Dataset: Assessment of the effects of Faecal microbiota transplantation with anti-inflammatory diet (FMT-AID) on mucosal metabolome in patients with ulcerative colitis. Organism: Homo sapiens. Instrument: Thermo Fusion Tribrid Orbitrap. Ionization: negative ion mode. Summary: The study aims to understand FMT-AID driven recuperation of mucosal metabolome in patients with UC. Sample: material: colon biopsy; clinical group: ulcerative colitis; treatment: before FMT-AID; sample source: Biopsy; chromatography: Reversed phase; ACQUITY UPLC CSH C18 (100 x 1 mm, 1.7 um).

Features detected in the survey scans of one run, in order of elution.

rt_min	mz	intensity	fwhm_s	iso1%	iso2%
7.83	361.1295	4.8e4	7	-	-
7.83	724.3259	4.6e4	7	77	-
7.83	146.9232	4.2e4	36	-	-
7.83	270.0960	4.0e4	9	-	-
7.83	152.9784	3.4e4	295	-	-
7.83	182.9886	2.2e4	62	-	-
7.83	225.1133	2.0e4	14	-	-
7.83	164.0352	1.7e4	30	-	-
7.83	254.0495	1.4e4	28	-	-
7.83	349.9068	1.3e4	140	-	-
7.83	189.0768	1.2e4	30	-	-
7.83	196.0251	1.2e4	14	-	-
7.83	115.9229	6.8e3	27	-	-
7.83	285.1709	6.5e3	11	-	-
7.83	130.9835	6.3e3	16	-	-
7.83	229.1446	5.7e3	11	-	-
7.86	243.1239	1.8e4	14	-	-
7.86	157.0869	1.6e4	43	-	-
7.86	334.1872	1.5e4	7	-	-
7.86	189.1132	1.5e4	14	-	-
7.86	311.9346	9.6e3	165	-	-
7.86	137.0355	7.4e3	27	-	-
7.86	292.4625	5.7e3	21	-	-
7.89	446.9061	4.1e4	169	-	-
7.89	375.1088	3.0e4	9	-	-
7.89	241.1083	2.6e4	9	-	-
7.89	368.8898	1.4e4	138	-	-
7.89	397.2458	1.4e4	11	-	-
7.89	582.8810	1.1e4	167	-	-
7.89	393.1094	1.0e4	21	-	-
7.89	222.9847	5.5e3	16	-	-
7.92	230.9559	5.4e4	233	-	-
7.92	91.0129	4.2e4	23	-	-
7.92	440.8891	3.3e4	169	-	-
7.92	443.2878	2.5e4	7	-	-
7.92	175.0975	2.1e4	16	-	-
7.92	324.8824	9.2e3	23	-	-
7.92	208.0544	8.4e3	122	-	-
7.92	116.9420	7.4e3	53	-	-
7.92	373.0931	6.7e3	9	-	-
7.92	362.8752	6.2e3	21	-	-
7.92	115.9340	5.5e3	7	-	-
7.95	91.0014	3.2e4	11	-	-
7.95	555.1721	2.8e4	7	-	-
7.95	275.1039	1.8e4	9	-	-
7.95	253.9188	1.3e4	142	-	-
7.95	204.9812	9.6e3	76	-	-
7.95	379.9221	6.9e3	28	-	-
7.95	242.9760	6.7e3	27	-	-
7.95	175.0782	6.5e3	16	-	-
7.95	132.0123	6.0e3	21	-	-
7.95	174.9811	5.9e3	34	-	-
7.98	815.9218	4.0e4	7	76	-
7.98	195.0663	3.3e4	11	-	-
7.98	153.0031	8.7e3	75	-	-
7.98	245.1395	8.6e3	9	-	-
7.98	244.0650	7.9e3	12	-	-
7.98	288.9367	7.4e3	20	-	-
7.98	132.0487	6.4e3	16	-	-
7.98	164.0716	6.4e3	20	-	-
7.98	174.0560	6.1e3	11	-	-
7.98	127.0036	5.6e3	12	-	-
7.98	240.9288	5.4e3	16	-	-
8.01	515.2837	7.5e4	7	30	-
8.01	304.0803	1.9e4	9	-	-
8.01	169.0142	1.2e4	183	-	-
8.01	197.0431	7.2e3	21	-	-
8.01	245.1032	6.9e3	27	-	-
8.01	95.0249	4.9e3	14	-	-
8.04	127.0763	3.0e4	25	-	-
8.04	364.1252	3.0e4	236	-	-
8.04	168.0302	2.8e4	21	-	-
8.04	333.1557	2.5e4	12	-	-
8.04	243.0334	2.3e4	96	-	-
8.04	239.0537	1.9e4	18	-	-
8.04	145.0505	1.9e4	106	-	-
8.04	305.1509	1.6e4	14	-	-
8.04	222.9502	1.2e4	28	-	-
8.04	275.1138	1.1e4	11	-	-
8.04	270.9709	1.0e4	69	-	-
8.04	421.8835	8.7e3	32	-	-
8.04	104.9288	7.6e3	37	-	-
8.04	407.0069	7.1e3	37	-	-
8.04	187.0612	6.8e3	11	-	-
8.04	464.8787	6.6e3	25	-	-
8.04	436.8774	6.0e3	25	-	-
8.04	218.9723	5.5e3	21	-	-
8.07	227.0926	4.5e4	9	-	-
8.07	151.0400	3.5e4	231	-	-
8.07	269.1033	2.1e4	14	-	-
8.07	280.9383	1.7e4	71	-	-
8.07	320.9533	9.1e3	41	-	-
8.07	90.9081	5.6e3	18	-	-
8.10	385.1619	2.1e4	7	-	-
8.10	306.9193	1.4e4	140	-	-
8.10	237.0770	1.3e4	16	-	-
8.10	199.0070	1.2e4	188	-	-
8.10	218.9635	9.2e3	149	-	-
8.10	259.1189	7.8e3	9	-	-
8.10	644.8512	6.8e3	16	-	-
